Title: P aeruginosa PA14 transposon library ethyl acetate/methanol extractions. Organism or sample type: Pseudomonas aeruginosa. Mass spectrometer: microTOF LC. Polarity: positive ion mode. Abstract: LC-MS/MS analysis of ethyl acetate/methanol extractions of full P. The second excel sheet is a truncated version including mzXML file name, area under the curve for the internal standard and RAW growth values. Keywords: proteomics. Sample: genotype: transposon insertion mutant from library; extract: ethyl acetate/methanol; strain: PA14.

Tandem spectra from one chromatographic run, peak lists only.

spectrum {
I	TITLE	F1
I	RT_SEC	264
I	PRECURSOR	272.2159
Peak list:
130.068[4]
146.063[2]
158.063[3]
159.072[92]
160.074[15]
168.083[7]
172.079[57]
173.084[12]
175.067[4]
184.079[79]
185.085[38]
186.092[16]
198.093[5]
270.189[100]
}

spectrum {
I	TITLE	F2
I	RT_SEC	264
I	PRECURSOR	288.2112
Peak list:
158.062[21]
159.071[100]
160.075[25]
162.058[29]
172.078[39]
173.082[12]
174.059[9]
175.064[35]
183.071[15]
184.079[41]
185.081[10]
186.090[29]
187.095[10]
188.072[15]
198.093[49]
199.097[8]
212.109[7]
286.182[90]
}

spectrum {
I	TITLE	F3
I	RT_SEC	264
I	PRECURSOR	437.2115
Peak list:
103.099[83]
287.017[100]
304.999[87]
373.077[96]
393.212[92]
}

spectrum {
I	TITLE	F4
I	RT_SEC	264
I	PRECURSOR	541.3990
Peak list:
172.079[2]
270.188[100]
271.192[13]
272.203[72]
273.207[8]
}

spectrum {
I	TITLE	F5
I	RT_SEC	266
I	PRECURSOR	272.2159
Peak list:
130.068[2]
158.062[3]
159.072[98]
160.075[13]
168.084[6]
170.063[2]
172.079[60]
173.083[12]
175.066[7]
184.079[65]
185.085[27]
186.093[12]
188.073[3]
198.094[8]
199.098[2]
270.190[100]
}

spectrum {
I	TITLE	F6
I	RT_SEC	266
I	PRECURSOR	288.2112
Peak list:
146.062[8]
158.063[19]
159.071[69]
160.076[15]
162.057[20]
172.078[28]
175.066[20]
176.072[6]
183.070[18]
184.078[37]
185.084[13]
186.090[21]
188.075[7]
198.094[46]
199.099[10]
212.108[7]
240.142[7]
286.185[100]
}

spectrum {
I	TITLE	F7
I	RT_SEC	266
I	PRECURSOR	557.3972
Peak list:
146.056[2]
159.073[5]
260.172[2]
270.188[100]
271.191[11]
272.203[58]
273.203[15]
274.187[3]
286.184[71]
287.184[10]
288.200[39]
289.204[6]
324.767[2]
358.184[2]
}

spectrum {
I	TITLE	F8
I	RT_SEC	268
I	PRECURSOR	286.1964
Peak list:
146.061[13]
158.063[29]
159.071[90]
160.076[14]
162.058[31]
172.078[37]
174.060[13]
175.065[37]
176.073[12]
183.072[31]
184.078[77]
185.083[20]
186.084[25]
188.073[16]
198.094[100]
199.098[20]
212.110[15]
240.140[12]
}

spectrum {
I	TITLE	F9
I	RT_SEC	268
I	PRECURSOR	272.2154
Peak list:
130.067[3]
145.054[2]
146.064[2]
147.071[2]
158.064[5]
159.071[63]
160.075[10]
168.084[7]
172.079[39]
173.083[11]
175.066[9]
184.078[61]
185.085[35]
186.090[11]
188.073[7]
198.093[4]
270.190[100]
}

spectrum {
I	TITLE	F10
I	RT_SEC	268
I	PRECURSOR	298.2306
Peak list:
158.062[4]
159.071[100]
160.074[14]
161.082[9]
172.079[63]
173.086[28]
174.053[5]
183.069[9]
184.078[13]
185.090[5]
186.095[9]
187.094[10]
189.076[5]
198.089[7]
210.091[6]
211.094[6]
214.117[7]
296.211[22]
}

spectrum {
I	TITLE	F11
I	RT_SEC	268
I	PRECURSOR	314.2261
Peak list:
146.060[23]
158.063[39]
159.071[100]
160.079[41]
172.082[68]
173.076[29]
175.068[81]
184.075[86]
185.092[31]
188.077[47]
196.075[40]
199.092[36]
211.103[37]
216.105[36]
260.061[36]
272.196[28]
296.215[27]
312.190[21]
}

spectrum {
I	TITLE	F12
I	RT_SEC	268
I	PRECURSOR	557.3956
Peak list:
172.075[3]
174.062[2]
177.005[2]
185.086[5]
186.066[2]
217.119[2]
261.098[2]
270.187[69]
271.189[19]
272.203[77]
273.214[9]
274.200[4]
284.201[5]
286.183[100]
287.186[21]
288.197[39]
289.199[6]
304.187[3]
}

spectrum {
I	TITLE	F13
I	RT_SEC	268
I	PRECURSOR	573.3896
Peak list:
158.063[2]
159.070[3]
186.088[2]
268.170[2]
272.209[2]
284.204[3]
285.204[3]
286.183[100]
287.186[21]
288.200[30]
289.204[3]
298.224[2]
}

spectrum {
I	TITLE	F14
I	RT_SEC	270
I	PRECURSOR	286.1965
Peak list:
146.062[17]
158.063[26]
159.071[89]
160.076[11]
162.056[21]
172.079[41]
174.058[9]
175.065[45]
176.072[12]
183.071[28]
184.078[80]
185.085[25]
188.073[17]
198.094[100]
199.099[15]
212.108[10]
240.139[13]
284.202[15]
}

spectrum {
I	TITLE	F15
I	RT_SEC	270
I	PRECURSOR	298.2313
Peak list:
130.065[4]
158.059[9]
159.071[96]
160.074[20]
162.054[4]
172.078[100]
173.083[18]
183.071[8]
184.073[5]
185.087[4]
198.096[18]
199.095[6]
200.108[9]
202.084[6]
210.098[8]
212.111[7]
257.128[4]
296.203[35]
}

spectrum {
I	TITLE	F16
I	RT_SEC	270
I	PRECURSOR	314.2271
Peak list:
105.070[11]
115.043[13]
146.064[17]
158.055[14]
159.069[100]
160.075[19]
162.062[16]
172.082[36]
173.084[16]
174.060[21]
175.060[15]
185.085[15]
198.098[13]
210.095[29]
212.104[11]
213.117[13]
260.059[14]
312.197[22]
}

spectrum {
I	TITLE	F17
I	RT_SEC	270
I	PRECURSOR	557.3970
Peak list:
174.058[2]
184.079[5]
199.109[2]
270.187[100]
271.190[16]
272.201[55]
273.207[13]
284.207[6]
286.182[45]
287.182[7]
288.198[32]
289.207[5]
309.120[2]
}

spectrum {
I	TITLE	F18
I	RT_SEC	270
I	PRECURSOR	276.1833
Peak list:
146.064[6]
147.071[4]
159.070[3]
160.073[6]
161.075[2]
172.079[4]
173.081[3]
175.065[29]
176.067[8]
188.073[11]
200.110[2]
273.207[24]
274.187[100]
}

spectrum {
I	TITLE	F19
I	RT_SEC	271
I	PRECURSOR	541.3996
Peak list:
270.189[100]
271.191[14]
272.203[48]
273.204[4]
}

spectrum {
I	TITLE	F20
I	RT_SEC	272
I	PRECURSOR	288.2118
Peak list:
130.067[8]
146.062[11]
147.069[14]
158.063[8]
159.070[100]
160.075[24]
162.057[30]
172.078[32]
173.082[7]
175.065[83]
176.068[19]
184.077[12]
187.096[8]
188.072[29]
189.079[7]
198.093[14]
270.186[10]
286.185[74]
}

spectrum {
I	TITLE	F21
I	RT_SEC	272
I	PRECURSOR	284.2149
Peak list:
146.061[9]
147.068[15]
158.064[11]
159.070[100]
160.077[33]
162.060[9]
172.080[59]
173.085[19]
175.067[41]
176.069[10]
184.078[23]
185.087[10]
186.061[47]
188.071[23]
198.093[73]
199.097[11]
200.099[10]
212.117[10]
}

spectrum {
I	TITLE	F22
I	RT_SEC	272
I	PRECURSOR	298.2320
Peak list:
146.068[5]
158.061[11]
159.071[49]
160.073[12]
162.051[4]
172.079[100]
173.083[18]
175.065[5]
176.074[4]
183.073[3]
184.078[7]
186.090[4]
196.077[4]
198.094[16]
199.096[7]
210.090[6]
212.111[5]
296.204[16]
}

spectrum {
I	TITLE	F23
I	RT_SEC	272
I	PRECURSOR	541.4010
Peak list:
270.190[98]
271.192[16]
272.204[100]
273.206[12]
}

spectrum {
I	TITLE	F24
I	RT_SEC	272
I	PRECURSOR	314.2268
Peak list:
159.071[100]
161.080[14]
162.057[25]
172.077[59]
175.064[29]
176.075[41]
184.074[45]
186.086[28]
188.072[27]
199.095[16]
200.103[14]
202.089[16]
212.112[20]
240.155[15]
245.139[15]
296.200[54]
296.345[20]
312.195[20]
}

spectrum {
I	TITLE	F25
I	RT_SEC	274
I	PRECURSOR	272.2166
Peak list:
130.068[3]
158.062[4]
159.071[100]
160.075[16]
168.083[3]
172.079[72]
173.084[14]
184.079[36]
185.085[16]
186.092[8]
198.094[3]
270.188[45]
}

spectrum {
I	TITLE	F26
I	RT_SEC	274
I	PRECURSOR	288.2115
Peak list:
146.064[4]
147.069[8]
158.062[12]
159.071[100]
160.073[15]
162.058[29]
172.078[29]
173.086[10]
175.065[48]
176.071[11]
186.092[36]
187.093[5]
188.073[17]
189.079[4]
200.104[6]
214.123[6]
270.187[10]
286.184[17]
}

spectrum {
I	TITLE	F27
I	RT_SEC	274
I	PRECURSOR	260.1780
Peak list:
133.056[13]
146.066[12]
147.065[28]
155.076[8]
158.059[7]
162.054[16]
172.079[9]
174.058[10]
175.066[100]
176.066[12]
186.059[14]
188.065[22]
189.071[7]
190.094[6]
200.075[6]
214.095[6]
233.086[7]
258.155[28]
}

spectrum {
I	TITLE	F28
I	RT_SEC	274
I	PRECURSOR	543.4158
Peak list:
270.188[24]
271.190[4]
272.203[100]
273.204[21]
288.194[3]
289.191[2]
}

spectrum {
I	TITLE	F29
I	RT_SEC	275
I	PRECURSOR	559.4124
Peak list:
159.072[3]
162.054[2]
270.186[19]
271.189[5]
272.202[100]
273.208[22]
274.192[2]
286.206[3]
288.199[46]
289.204[6]
290.205[2]
}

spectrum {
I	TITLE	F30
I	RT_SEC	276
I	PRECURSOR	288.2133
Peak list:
130.068[3]
146.063[6]
147.070[6]
158.064[13]
159.071[100]
160.074[14]
162.058[22]
172.078[34]
173.082[5]
175.066[47]
176.071[8]
186.091[23]
187.094[4]
188.072[14]
200.106[4]
214.122[6]
270.187[7]
286.185[16]
}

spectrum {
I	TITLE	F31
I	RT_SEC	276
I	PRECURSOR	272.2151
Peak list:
145.963[2]
147.067[3]
158.061[5]
159.070[91]
160.075[21]
162.051[2]
168.083[13]
170.103[2]
172.078[65]
173.080[14]
175.064[15]
177.052[2]
184.077[56]
185.084[25]
186.065[9]
188.073[7]
202.088[5]
270.187[100]
}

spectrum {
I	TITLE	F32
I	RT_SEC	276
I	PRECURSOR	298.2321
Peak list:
146.059[3]
158.061[3]
159.070[68]
160.075[14]
172.078[100]
173.083[26]
183.070[6]
184.080[6]
185.087[4]
186.093[8]
198.092[6]
199.101[5]
200.107[3]
210.092[5]
211.099[3]
212.108[4]
224.107[3]
296.205[19]
}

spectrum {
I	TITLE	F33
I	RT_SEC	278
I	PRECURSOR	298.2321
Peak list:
130.068[3]
158.061[4]
159.071[87]
160.075[12]
172.078[100]
173.085[27]
183.071[3]
184.076[6]
185.084[5]
186.093[5]
196.073[3]
198.091[9]
199.100[3]
200.106[4]
210.093[5]
212.107[3]
228.141[3]
296.202[22]
}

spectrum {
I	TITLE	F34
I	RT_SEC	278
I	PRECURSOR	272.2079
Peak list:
147.065[9]
158.065[11]
159.070[76]
160.070[8]
168.086[16]
169.081[10]
172.077[50]
173.087[11]
175.067[43]
176.071[6]
184.076[94]
185.083[30]
186.059[67]
187.060[11]
188.074[21]
201.084[13]
202.092[9]
270.188[100]
}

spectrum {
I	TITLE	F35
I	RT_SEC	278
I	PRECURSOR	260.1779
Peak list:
106.065[7]
130.065[6]
146.059[16]
147.067[20]
148.073[13]
162.054[6]
175.065[100]
176.064[34]
186.055[36]
187.057[8]
188.072[34]
189.076[5]
190.094[9]
201.066[7]
202.091[6]
214.085[5]
216.105[8]
258.153[14]
}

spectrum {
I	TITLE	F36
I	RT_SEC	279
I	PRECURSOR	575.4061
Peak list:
286.180[12]
287.190[5]
288.199[100]
289.202[19]
290.205[2]
}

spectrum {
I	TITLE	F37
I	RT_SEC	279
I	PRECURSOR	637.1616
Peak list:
175.062[34]
176.065[20]
244.132[11]
258.140[18]
260.166[67]
276.935[30]
288.205[14]
289.004[31]
291.994[11]
294.938[49]
295.932[21]
332.997[20]
333.206[12]
333.994[31]
380.077[11]
492.106[15]
536.083[100]
537.087[18]
}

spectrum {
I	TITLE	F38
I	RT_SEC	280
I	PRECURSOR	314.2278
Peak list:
146.063[13]
158.064[32]
159.071[98]
160.076[43]
162.057[34]
172.077[100]
173.084[17]
174.059[18]
175.065[33]
176.072[20]
183.070[23]
184.078[33]
188.074[33]
198.093[26]
212.108[15]
216.104[22]
296.204[19]
312.201[14]
}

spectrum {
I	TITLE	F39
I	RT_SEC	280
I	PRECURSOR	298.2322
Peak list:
130.068[4]
145.053[4]
146.062[5]
159.070[82]
160.074[11]
172.078[100]
173.083[22]
183.069[11]
184.076[20]
185.087[6]
186.091[8]
196.078[6]
198.093[9]
199.098[4]
200.110[4]
210.094[8]
224.113[4]
296.202[35]
}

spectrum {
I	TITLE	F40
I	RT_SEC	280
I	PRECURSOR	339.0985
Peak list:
67.041[9]
109.106[6]
120.051[13]
158.060[7]
160.047[100]
161.050[13]
162.046[8]
165.119[6]
181.048[9]
186.060[33]
187.067[7]
188.035[9]
190.034[75]
191.042[17]
192.047[8]
203.096[9]
219.057[6]
265.139[13]
}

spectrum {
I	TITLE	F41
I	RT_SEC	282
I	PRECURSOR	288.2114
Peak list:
146.064[10]
147.071[10]
159.073[7]
172.079[4]
174.058[4]
175.067[100]
176.070[8]
186.059[40]
187.060[6]
188.073[31]
189.080[7]
200.075[3]
202.090[5]
286.185[50]
}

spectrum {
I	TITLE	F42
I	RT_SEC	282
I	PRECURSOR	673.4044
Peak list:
159.099[8]
160.000[8]
166.186[10]
171.136[9]
221.100[13]
287.201[11]
315.111[75]
316.109[16]
343.218[9]
357.193[13]
381.265[100]
382.265[23]
383.261[9]
400.935[11]
503.246[19]
519.221[9]
527.321[24]
528.426[9]
}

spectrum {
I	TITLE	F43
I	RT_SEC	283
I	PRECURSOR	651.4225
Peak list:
85.031[10]
102.067[7]
109.107[8]
111.047[6]
115.085[5]
129.053[6]
135.120[20]
136.117[14]
153.056[12]
153.132[75]
154.133[11]
171.140[100]
172.141[26]
189.156[6]
239.095[8]
257.097[6]
274.184[8]
293.125[8]
}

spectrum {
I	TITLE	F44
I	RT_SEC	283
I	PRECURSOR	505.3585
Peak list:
69.071[4]
71.050[9]
81.060[7]
97.066[7]
107.085[10]
109.106[6]
111.119[8]
115.078[5]
135.118[19]
136.133[5]
153.055[4]
153.129[100]
154.135[10]
171.141[16]
189.156[4]
199.182[4]
285.206[4]
447.913[6]
}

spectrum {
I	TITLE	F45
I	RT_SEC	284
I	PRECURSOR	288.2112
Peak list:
130.068[3]
146.063[12]
147.070[13]
159.070[3]
172.080[3]
174.058[5]
175.067[100]
176.070[12]
186.059[51]
187.060[10]
188.073[26]
189.078[6]
200.076[3]
201.080[3]
202.088[6]
286.186[61]
}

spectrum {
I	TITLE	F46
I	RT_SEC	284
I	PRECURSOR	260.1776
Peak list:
118.064[7]
146.066[17]
147.062[8]
148.066[5]
156.090[6]
161.050[7]
172.071[6]
175.066[100]
176.065[23]
186.053[21]
187.060[7]
188.073[35]
189.077[6]
214.115[5]
216.106[6]
242.155[6]
244.043[5]
258.157[14]
}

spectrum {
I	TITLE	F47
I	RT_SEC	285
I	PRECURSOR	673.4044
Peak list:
169.041[8]
171.136[9]
211.137[18]
212.177[15]
219.171[10]
245.060[8]
263.111[9]
272.962[8]
315.104[91]
316.114[16]
357.192[14]
363.245[12]
381.262[100]
382.265[28]
383.179[9]
503.250[37]
527.321[26]
528.321[13]
}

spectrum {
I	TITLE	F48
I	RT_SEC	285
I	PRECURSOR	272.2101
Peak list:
144.083[8]
145.056[17]
158.063[18]
159.070[51]
168.090[7]
169.085[21]
172.080[21]
174.050[8]
175.061[18]
176.069[12]
184.076[45]
185.090[20]
186.063[30]
188.073[8]
198.091[16]
201.112[9]
212.105[10]
270.188[100]
}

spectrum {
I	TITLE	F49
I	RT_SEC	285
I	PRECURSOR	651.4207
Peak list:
85.031[4]
95.088[9]
97.065[7]
111.119[11]
130.066[5]
135.119[24]
147.069[5]
153.060[6]
153.131[100]
154.133[10]
171.068[9]
171.140[90]
172.142[14]
189.154[10]
239.091[23]
257.103[6]
275.118[7]
293.129[5]
}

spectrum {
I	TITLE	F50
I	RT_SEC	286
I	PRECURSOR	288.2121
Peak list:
133.056[2]
146.063[11]
147.070[10]
174.057[4]
175.067[100]
176.070[11]
186.059[25]
187.061[3]
188.074[21]
189.080[6]
202.090[5]
286.186[24]
}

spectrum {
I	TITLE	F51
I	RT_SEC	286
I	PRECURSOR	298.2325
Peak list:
145.053[3]
158.064[5]
159.071[84]
160.076[12]
172.080[100]
173.085[24]
183.071[2]
184.078[7]
185.086[4]
186.094[6]
198.095[9]
199.099[3]
200.109[3]
210.095[4]
212.111[3]
296.205[8]
}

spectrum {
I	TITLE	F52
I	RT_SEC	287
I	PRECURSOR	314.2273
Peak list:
158.062[27]
159.070[100]
160.075[16]
162.055[56]
172.078[65]
173.083[16]
174.058[32]
175.065[46]
176.071[21]
183.071[21]
184.078[64]
188.074[27]
198.094[34]
212.110[15]
216.105[19]
224.106[16]
296.205[29]
312.208[18]
}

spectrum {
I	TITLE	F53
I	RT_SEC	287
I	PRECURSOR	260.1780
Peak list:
129.057[12]
133.056[10]
146.063[50]
147.071[20]
175.066[100]
176.063[16]
185.900[12]
186.073[12]
187.057[13]
188.077[63]
189.076[30]
202.080[12]
}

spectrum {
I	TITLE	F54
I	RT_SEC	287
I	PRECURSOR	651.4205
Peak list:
97.068[9]
111.046[9]
135.119[21]
136.127[5]
151.082[5]
153.053[16]
153.130[100]
154.136[7]
171.063[12]
171.141[83]
172.143[8]
189.153[8]
193.094[5]
239.096[10]
257.107[6]
275.113[4]
293.133[4]
314.218[4]
}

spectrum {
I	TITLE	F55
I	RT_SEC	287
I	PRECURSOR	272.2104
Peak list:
146.056[9]
158.191[11]
159.072[78]
168.088[12]
172.080[32]
172.950[15]
173.081[15]
174.058[12]
175.064[23]
183.095[15]
184.075[54]
185.088[26]
188.079[12]
189.068[14]
196.082[13]
214.124[24]
270.190[100]
270.322[13]
}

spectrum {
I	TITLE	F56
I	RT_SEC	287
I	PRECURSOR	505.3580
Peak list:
69.076[8]
95.094[6]
98.980[9]
107.092[6]
109.102[15]
135.119[32]
136.122[5]
153.130[100]
155.147[6]
156.026[5]
171.142[39]
189.155[8]
190.147[7]
201.003[6]
211.085[9]
289.191[6]
305.668[10]
415.187[6]
}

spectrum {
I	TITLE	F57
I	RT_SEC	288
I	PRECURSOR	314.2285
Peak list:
158.064[28]
159.072[100]
160.076[24]
162.059[13]
172.079[71]
173.084[11]
174.059[15]
175.066[35]
176.070[13]
183.073[11]
184.079[34]
185.084[11]
186.093[11]
188.073[27]
198.094[16]
212.108[11]
216.104[15]
296.204[17]
}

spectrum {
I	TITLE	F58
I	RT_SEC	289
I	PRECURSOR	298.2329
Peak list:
158.062[9]
159.071[76]
160.075[14]
172.079[100]
173.085[30]
175.068[9]
176.075[6]
183.070[18]
184.079[26]
185.083[6]
186.090[11]
188.078[7]
196.076[5]
197.081[5]
198.093[15]
210.096[22]
211.099[12]
296.202[61]
}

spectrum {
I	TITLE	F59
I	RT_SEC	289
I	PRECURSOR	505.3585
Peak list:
83.081[8]
93.072[8]
97.093[8]
107.079[10]
111.077[9]
111.119[15]
135.122[18]
137.130[8]
153.130[100]
154.134[17]
163.160[8]
171.069[8]
171.139[65]
243.147[9]
283.905[8]
284.206[7]
400.245[8]
413.241[7]
}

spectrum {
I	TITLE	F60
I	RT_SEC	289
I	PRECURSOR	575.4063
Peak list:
286.183[36]
287.184[6]
288.199[100]
289.200[17]
290.214[3]
314.214[2]
}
